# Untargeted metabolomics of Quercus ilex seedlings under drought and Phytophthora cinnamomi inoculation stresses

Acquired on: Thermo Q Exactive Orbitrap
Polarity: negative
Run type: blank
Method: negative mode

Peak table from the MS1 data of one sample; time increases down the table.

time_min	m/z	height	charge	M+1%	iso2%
7.17	365.8872	2.5e5	-	-	-
7.17	78.9590	2.4e6	-	-	-
7.18	113.5564	8.9e5	-	-	-
7.18	113.5545	4.8e5	-	-	-
7.18	116.9327	1.9e5	-	-	-
7.20	115.9206	3.3e6	-	-	-
7.20	112.9817	2.6e6	-	-	-
7.20	101.9337	2.2e6	-	-	-
7.20	371.2548	1.8e5	-	-	-
7.21	223.0951	1.9e5	-	-	-
7.22	117.9286	2.8e6	-	-	-
7.22	201.1132	8.3e5	1	14	-
7.22	253.0564	1.9e5	-	-	-
7.22	275.0384	1.6e5	-	-	-
7.23	236.0961	1.3e6	1	9	-
7.23	89.0244	1.1e6	-	-	-
7.23	112.4183	8.8e5	-	-	-
7.24	112.4216	2.0e5	-	-	-
7.25	112.4048	1.7e5	-	-	-
7.26	112.9716	2.4e5	-	-	-
7.27	112.4195	6.9e5	-	-	-
7.27	112.9998	1.6e5	-	-	-
7.28	78.9590	2.5e6	-	-	-
7.28	99.9256	6.9e5	-	-	-
7.29	118.9266	7.9e5	-	-	-
7.29	71.0138	3.4e5	-	-	-
7.29	117.9286	3.1e6	1	11	-
7.29	101.9337	2.3e6	-	-	-
7.31	144.9233	3.0e6	-	-	-
7.31	113.5569	7.4e5	-	-	-
7.31	78.9590	2.6e6	-	-	-
7.31	101.9337	2.2e6	-	-	-
7.33	209.0947	5.9e5	-	-	-
7.34	113.5706	2.0e5	-	-	-
7.34	112.4042	1.8e5	-	-	-
7.35	112.4201	5.1e5	-	-	-
7.35	334.8694	2.1e5	-	-	-
7.36	112.9820	3.0e6	-	-	-
7.36	112.4185	7.2e5	-	-	-
7.37	78.9590	2.4e6	-	-	-
7.37	99.0088	2.3e5	-	-	-
7.37	283.1033	2.0e5	-	-	-
7.38	113.5549	3.1e5	-	-	-
7.39	101.9337	2.3e6	-	-	-
7.41	112.9818	3.2e6	-	-	-
7.41	118.9266	8.1e5	-	-	-
7.41	99.9257	7.5e5	-	-	-
7.41	112.4180	6.6e5	-	-	-
7.41	248.9732	2.0e5	-	-	-
7.41	116.9326	2.1e5	-	-	-
7.43	96.9713	3.9e5	-	-	-
7.44	78.9590	2.4e6	-	-	-
7.46	113.5571	6.9e5	-	-	-
7.46	144.9233	2.9e6	-	-	-
7.47	101.9337	2.5e6	-	-	-
7.47	112.4168	3.4e5	-	-	-
7.48	112.9815	3.0e6	-	-	-
7.48	89.0244	1.1e6	-	-	-
7.48	113.0242	8.9e5	-	-	-
7.48	96.9663	1.7e5	-	-	-
7.48	159.1025	3.9e5	-	-	-
7.49	248.9467	1.9e5	-	-	-
7.50	113.5582	4.0e5	-	-	-
7.50	144.9233	3.0e6	-	-	-
7.50	99.9256	7.7e5	-	-	-
7.50	118.9266	7.6e5	-	-	-
7.50	207.9676	3.4e5	-	-	-
7.51	377.1815	2.3e5	-	-	-
7.53	113.5547	2.1e5	-	-	-
7.54	228.1604	4.0e5	-	-	-
7.54	112.9720	2.5e5	-	-	-
7.56	78.9590	2.2e6	-	-	-
7.57	101.9337	2.5e6	-	-	-
7.57	169.0869	3.1e5	-	-	-
7.58	113.5592	2.3e5	-	-	-
7.58	78.9590	2.3e6	-	-	-
7.58	112.4048	1.8e5	-	-	-
7.60	112.4197	3.3e5	-	-	-
7.60	113.5555	3.3e5	-	-	-
7.61	117.9286	2.9e6	-	-	-
7.62	173.1182	1.8e5	-	-	-
7.62	163.0248	1.6e5	-	-	-
7.64	99.9257	8.3e5	-	-	-
7.64	357.9216	2.3e5	-	-	-
7.64	117.9286	2.9e6	-	-	-
7.64	101.9337	2.5e6	-	-	-
7.64	421.1867	2.7e5	-	-	-
7.64	215.0513	1.9e5	-	-	-
7.65	113.5580	4.9e5	-	-	-
7.65	144.9233	2.8e6	-	-	-
7.65	78.9590	2.4e6	-	-	-
7.66	112.9718	2.7e5	-	-	-
7.67	112.4167	3.1e5	-	-	-
7.67	188.9515	3.1e5	-	-	-
7.67	116.9327	1.8e5	-	-	-
7.68	248.9735	2.1e5	-	-	-
7.68	128.9595	1.8e5	-	-	-
7.69	101.9337	2.5e6	-	-	-
7.69	190.9486	2.4e5	-	-	-
7.69	96.9738	1.7e5	-	-	-
7.70	112.4180	6.0e5	-	-	-
7.71	89.0244	1.1e6	-	-	-
7.71	118.9266	8.8e5	-	-	-
7.72	78.9590	2.3e6	-	-	-
7.73	117.9286	3.0e6	-	-	-
7.74	255.0726	2.6e5	-	-	-
7.74	113.5568	6.3e5	-	-	-
7.75	210.0698	5.5e5	-	-	-
7.75	163.0611	3.9e5	-	-	-
7.75	144.9233	2.7e6	-	-	-
7.75	221.0818	3.9e5	-	-	-
7.76	99.9257	8.0e5	-	-	-
7.76	112.4202	4.7e5	-	-	-
7.77	248.9722	2.4e5	-	-	-
7.79	112.4172	4.7e5	-	-	-
7.81	101.9338	2.3e6	-	-	-
7.81	173.1182	3.1e5	-	-	-
7.81	248.9468	2.1e5	-	-	-
7.81	112.4183	6.5e5	-	-	-
7.83	114.9339	1.3e6	-	-	-
7.83	99.9257	8.0e5	-	-	-
7.83	215.1287	5.9e5	1	16	-
7.83	204.9704	1.7e5	-	-	-
7.84	78.9590	2.3e6	-	-	-
7.84	180.9220	1.8e5	-	-	-
7.85	248.9467	2.3e5	-	-	-
7.87	112.4044	2.0e5	-	-	-
7.88	118.9266	7.0e5	-	-	-
7.88	113.5578	4.6e5	-	-	-
7.89	78.9590	2.3e6	-	-	-
7.89	113.0255	4.7e5	-	-	-
7.89	112.9591	2.1e5	-	-	-
7.90	144.9233	2.8e6	-	-	-
7.91	199.1339	3.3e5	-	-	-
7.92	112.4174	5.4e5	-	-	-
7.93	99.9256	8.3e5	-	-	-
7.93	116.9333	1.8e5	-	-	-
7.94	78.9590	2.1e6	-	-	-
7.94	248.9734	2.1e5	-	-	-
7.95	113.5588	2.0e5	-	-	-
7.95	118.9266	7.2e5	-	-	-
7.96	101.9337	2.6e6	-	-	-
7.96	112.9897	2.2e6	-	-	-
7.96	113.5549	3.6e5	-	-	-
7.96	112.4203	3.6e5	-	-	-
7.96	439.8881	2.4e5	-	-	-
7.97	113.5569	6.0e5	-	-	-
7.97	89.0244	1.0e6	-	-	-
7.98	112.4166	3.4e5	-	-	-
7.99	100.9369	1.6e5	-	-	-
8.00	112.4181	7.4e5	-	-	-
8.01	117.9286	3.0e6	-	-	-
8.01	253.1444	3.4e5	-	-	-
8.01	215.9936	2.5e5	-	-	-
8.02	305.0817	1.3e6	1	23	-
8.02	116.9324	1.7e5	-	-	-
8.04	193.0868	9.4e5	1	10	-
8.04	419.0747	1.7e5	-	-	-
8.04	307.0798	2.1e5	-	-	-
8.05	251.1287	2.4e5	-	-	-
8.05	112.9896	2.4e6	-	-	-
8.05	78.9590	2.3e6	-	-	-
8.05	116.9327	1.9e5	-	-	-
8.06	144.9233	2.9e6	-	-	-
8.07	112.9818	3.2e6	-	-	-
8.07	310.1635	4.2e5	-	-	-
8.07	248.9736	2.1e5	-	-	-
8.07	177.0921	1.8e5	-	-	-
8.07	207.1026	1.7e5	-	-	-
8.08	242.1761	3.0e6	1	16	-
8.08	112.4198	4.9e5	-	-	-
8.08	216.0130	6.2e5	-	-	-
8.08	113.5547	3.1e5	-	-	-
8.08	378.1511	1.6e5	-	-	-
8.09	99.9257	7.9e5	-	-	-
8.09	116.9241	1.8e5	-	-	-
8.10	101.9337	2.7e6	-	-	-
8.10	78.9590	2.1e6	-	-	-
8.10	112.9459	3.8e5	-	-	-
8.11	112.4170	4.5e5	-	-	-
8.11	180.0594	3.0e5	-	-	-
8.12	113.1533	1.5e5	-	-	-
8.13	144.9233	2.8e6	-	-	-
8.13	99.9257	8.1e5	-	-	-
8.13	113.5578	3.9e5	-	-	-
8.13	113.0129	1.6e5	-	-	-
8.14	113.5553	3.6e5	-	-	-
8.14	118.9266	7.5e5	-	-	-
8.14	112.4196	5.1e5	-	-	-
8.15	78.9590	2.2e6	-	-	-
8.16	113.5565	7.9e5	-	-	-
8.16	112.4184	7.8e5	-	-	-
8.17	144.9236	2.8e6	-	-	-
8.19	112.4208	2.7e5	-	-	-
8.19	248.9736	2.0e5	-	-	-
8.20	78.9590	2.0e6	-	-	-
8.21	101.9337	2.7e6	-	-	-
8.21	246.8863	3.8e5	-	-	-
8.22	173.1182	5.3e5	-	-	-
8.24	78.9590	2.1e6	-	-	-
8.24	99.9257	7.8e5	-	-	-
8.25	118.9266	7.9e5	-	-	-
8.25	144.9233	3.0e6	-	-	-
8.25	96.9719	2.9e5	-	-	-
8.25	146.9612	2.2e5	-	-	-
8.26	116.9330	2.1e5	-	-	-
8.26	96.9727	1.8e5	-	-	-
8.30	112.4045	1.7e5	-	-	-
8.30	113.5710	1.7e5	-	-	-
8.30	78.9590	2.0e6	-	-	-
8.31	249.0776	1.9e5	-	-	-
8.32	248.9727	2.3e5	-	-	-
8.32	248.9736	2.1e5	-	-	-
8.32	113.5569	8.2e5	-	-	-
8.32	112.4184	8.2e5	-	-	-
8.32	297.1704	4.0e5	-	-	-
8.33	274.8856	2.6e5	-	-	-
8.33	341.1604	1.7e5	-	-	-
8.34	295.1548	2.5e5	-	-	-
8.36	89.0244	1.1e6	-	-	-
8.36	99.9257	9.3e5	-	-	-
8.37	113.5556	8.8e5	-	-	-
8.37	229.1444	5.0e5	-	-	-
8.38	101.9337	2.8e6	-	-	-
8.39	507.8756	1.7e5	-	-	-
8.39	112.4160	1.6e5	-	-	-
8.39	207.1390	1.1e6	1	15	-
8.41	117.9286	3.1e6	-	-	-
8.41	248.9734	2.6e5	-	-	-
8.42	144.9233	3.1e6	-	-	-
8.42	295.1548	2.1e5	-	-	-
8.42	78.9590	2.2e6	-	-	-
8.42	118.9266	7.1e5	-	-	-
8.42	248.9722	2.6e5	-	-	-
8.42	100.9369	1.7e5	-	-	-
8.42	193.0868	1.6e5	-	-	-
8.43	113.5572	7.2e5	-	-	-
8.43	112.4180	7.1e5	-	-	-
8.44	91.0036	3.4e6	-	-	-
8.44	112.4187	7.1e5	-	-	-
8.45	236.9081	1.6e5	-	-	-
8.47	293.0490	5.8e5	-	-	-
8.47	116.9326	1.8e5	-	-	-
8.48	227.1288	2.2e5	-	-	-
8.49	307.1161	3.7e5	-	-	-
8.49	96.9709	3.1e5	-	-	-
8.49	195.1388	2.8e5	-	-	-
8.49	239.1288	1.9e6	1	16	-
8.49	375.1033	2.3e5	-	-	-
8.50	144.9233	2.9e6	-	-	-
8.51	112.9962	2.6e5	-	-	-
8.51	112.9595	1.8e5	-	-	-
8.51	118.9266	7.2e5	-	-	-
8.52	113.5577	6.3e5	-	-	-
8.52	128.9284	2.2e5	-	-	-
8.52	113.0033	1.8e5	-	-	-
8.55	100.9300	1.7e5	-	-	-
8.56	248.9736	2.1e5	-	-	-
8.56	96.9726	1.5e5	-	-	-
8.56	113.0116	2.0e5	-	-	-
8.56	100.9369	1.7e5	-	-	-
8.57	113.5707	2.0e5	-	-	-
8.57	112.4047	1.9e5	-	-	-
8.58	113.5564	1.0e6	-	-	-
8.58	112.4192	1.0e6	-	-	-
8.58	117.9286	3.2e6	-	-	-
8.58	354.8515	2.2e5	-	-	-
8.59	248.0798	1.6e6	-	-	-
8.60	144.9233	3.0e6	-	-	-
8.60	116.9329	1.8e5	-	-	-
8.61	101.9338	2.6e6	-	-	-
8.61	78.9590	1.9e6	-	-	-
8.62	823.1879	4.7e5	1	53	17
8.62	237.1496	1.8e5	-	-	-
8.62	315.1811	2.7e5	-	-	-
8.63	112.4178	7.0e5	-	-	-
8.64	565.1254	2.3e5	-	-	-
8.64	429.1504	1.3e6	1	20	-
8.64	221.1544	1.3e6	1	14	-
8.64	236.1053	1.3e6	1	17	-
8.64	413.1345	4.0e5	1	32	-
8.64	407.1686	3.1e5	-	-	-
8.64	423.1335	2.4e5	-	-	-
8.64	491.1211	1.9e5	-	-	-
8.64	481.1222	1.9e5	-	-	-
8.65	391.1526	6.5e5	1	20	-
8.65	220.1463	5.4e5	-	-	-
8.65	497.1384	4.8e5	-	-	-
8.65	351.1342	1.9e5	-	-	-
8.65	248.5814	4.9e5	-	-	-
8.66	112.4198	7.6e5	-	-	-
8.67	255.1060	1.1e6	1	15	-
8.67	96.9722	2.3e5	-	-	-
8.67	112.4183	7.7e5	-	-	-
8.68	112.9820	3.3e6	-	-	-
8.69	112.9815	2.8e6	-	-	-
8.69	140.9859	2.6e5	-	-	-
8.70	113.5561	1.1e6	-	-	-
8.71	193.0602	1.7e5	-	-	-
8.71	116.9326	1.8e5	-	-	-
8.72	331.2488	1.5e5	-	-	-
8.73	99.9257	9.2e5	-	-	-
8.73	309.1704	3.9e5	-	-	-
8.73	248.9737	2.3e5	-	-	-
8.73	116.9328	1.9e5	-	-	-
8.74	112.4190	1.1e6	-	-	-
8.74	145.9307	6.2e5	-	-	-
8.74	425.9096	1.6e5	-	-	-
8.75	144.9233	3.3e6	-	-	-
8.75	78.9590	2.0e6	-	-	-
8.75	131.9442	1.5e6	-	-	-
8.75	258.9155	2.7e5	-	-	-
8.75	224.0927	2.5e5	-	-	-
8.75	99.9257	9.1e5	-	-	-
8.78	314.8736	1.8e5	-	-	-
8.79	91.0036	3.2e6	-	-	-
8.79	89.0244	1.1e6	-	-	-
8.79	112.4196	9.4e5	-	-	-
8.79	113.5567	8.5e5	-	-	-
8.79	248.9733	2.4e5	-	-	-
8.80	193.0716	2.0e5	-	-	-
8.80	325.2013	1.7e5	-	-	-
8.80	112.9593	1.9e5	-	-	-
8.81	243.1600	5.4e5	-	-	-
8.82	295.1547	1.9e5	-	-	-
8.82	308.0749	5.1e5	-	-	-
8.83	194.0821	2.1e6	1	14	-
8.83	187.1339	3.7e5	-	-	-
8.83	112.4181	9.9e5	-	-	-
8.84	271.0973	2.4e5	-	-	-
8.85	113.5567	1.0e6	-	-	-
8.85	112.4184	1.0e6	-	-	-
8.85	118.9266	7.9e5	-	-	-
8.85	330.8988	3.6e5	-	-	-
8.85	116.9324	1.8e5	-	-	-
8.85	112.4196	1.0e6	-	-	-
8.85	99.9257	8.7e5	-	-	-
8.86	78.9590	1.9e6	-	-	-
8.87	144.9233	3.1e6	-	-	-
8.87	143.0348	5.8e5	-	-	-
8.88	113.5574	7.6e5	-	-	-
8.88	227.1651	1.7e5	-	-	-
8.88	184.9158	1.3e6	-	-	-
8.88	285.1132	1.7e5	-	-	-
8.89	248.9717	2.5e5	-	-	-
8.89	116.9327	2.0e5	-	-	-
8.90	99.9257	9.8e5	-	-	-
8.90	113.5708	2.0e5	-	-	-
8.90	112.4046	2.0e5	-	-	-
8.90	101.9337	3.1e6	-	-	-
8.91	78.9590	1.9e6	-	-	-
8.91	131.9442	1.4e6	-	-	-
8.92	185.9160	1.9e5	-	-	-
8.92	235.1703	6.7e5	1	20	-
8.93	91.0036	3.1e6	-	-	-
8.95	131.9442	1.5e6	-	-	-
8.96	174.8870	1.7e5	-	-	-
8.98	100.9369	1.8e5	-	-	-
8.98	285.1260	2.7e5	-	-	-
8.98	426.9676	2.5e5	-	-	-
8.99	144.9233	3.1e6	-	-	-
8.99	96.9719	1.9e5	-	-	-
9.00	112.9897	2.4e6	-	-	-
9.00	112.4199	9.8e5	-	-	-
9.00	320.8906	5.2e5	-	-	-
9.00	248.9733	2.5e5	-	-	-
9.00	116.9329	1.7e5	-	-	-
9.00	101.9338	3.0e6	-	-	-
9.00	331.2488	1.7e6	1	22	-
9.00	399.2363	3.2e5	-	-	-
9.03	112.4183	8.3e5	-	-	-
9.04	144.9233	3.2e6	-	-	-
9.06	412.9662	1.6e6	1	9	-
9.06	368.9761	6.0e5	-	-	-
9.06	112.4203	5.0e5	-	-	-
9.07	113.5567	9.0e5	-	-	-
9.07	248.9733	2.6e5	-	-	-
9.07	394.2960	2.3e5	-	-	-
9.07	578.8682	1.6e5	-	-	-
9.07	248.9467	2.4e5	-	-	-
9.08	112.4197	7.7e5	-	-	-
9.08	112.9466	3.1e5	-	-	-
9.08	113.0115	1.6e5	-	-	-
9.08	91.0036	3.4e6	-	-	-
9.11	78.9589	1.8e6	-	-	-
9.11	144.9233	3.2e6	-	-	-
9.12	171.0199	6.7e5	-	-	-
9.12	163.0036	1.7e5	-	-	-
9.14	99.9257	9.6e5	-	-	-
9.15	78.9590	1.9e6	-	-	-
9.16	131.9442	1.5e6	-	-	-
9.17	252.9033	5.1e5	-	-	-
9.17	284.8776	3.5e5	-	-	-
9.17	215.9215	2.5e5	-	-	-
9.17	248.9467	2.4e5	-	-	-
9.17	260.9018	2.3e5	-	-	-
9.18	112.4183	9.7e5	-	-	-
9.18	113.5571	9.6e5	-	-	-
9.19	113.0005	1.9e5	-	-	-
9.19	257.1759	2.0e5	-	-	-
